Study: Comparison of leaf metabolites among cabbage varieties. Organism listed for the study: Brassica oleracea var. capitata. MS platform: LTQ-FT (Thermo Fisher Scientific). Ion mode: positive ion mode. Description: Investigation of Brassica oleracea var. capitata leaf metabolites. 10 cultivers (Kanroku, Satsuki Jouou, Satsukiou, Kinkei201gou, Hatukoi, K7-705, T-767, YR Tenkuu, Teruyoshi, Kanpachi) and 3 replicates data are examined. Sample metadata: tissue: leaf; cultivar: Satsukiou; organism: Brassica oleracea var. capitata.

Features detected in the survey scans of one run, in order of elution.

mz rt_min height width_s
540.612 49.89 5.6e4 103
381.035 49.89 4.5e4 44
1140.866 49.89 8.7e3 27
1139.842 49.89 8.5e3 11
188.019 49.92 2.8e4 11
1139.565 49.92 1.4e4 34
1023.784 49.92 1.1e4 36
585.441 49.92 9.4e3 11
1125.610 49.95 1.6e4 180
1114.847 49.95 1.1e4 9
759.573 49.95 1.1e4 14
1220.782 49.95 8.5e3 30
382.029 49.98 3.3e4 111
266.232 49.98 1.7e4 30
1118.764 49.98 1.5e4 57
249.206 49.98 9.0e3 19
585.435 49.98 8.7e3 12
308.000 50.01 3.2e4 16
556.442 50.01 1.7e4 9
827.564 50.01 1.3e4 61
1136.832 50.04 8.6e3 29
726.377 50.07 1.1e4 27
826.560 50.10 2.6e4 130
608.267 50.10 1.8e4 12
1139.576 50.10 1.7e4 45
188.021 50.10 1.2e4 14
695.465 50.10 9.0e3 64
188.019 50.13 3.5e4 20
308.000 50.13 3.5e4 14
378.046 50.13 2.9e4 9
376.021 50.13 2.7e4 39
758.571 50.13 2.3e4 14
189.018 50.13 1.9e4 23
266.232 50.13 1.4e4 9
1102.637 50.13 1.2e4 84
818.414 50.13 1.0e4 28
1119.767 50.13 9.2e3 16
381.035 50.16 5.0e4 46
986.606 50.16 1.7e4 18
828.577 50.16 1.6e4 65
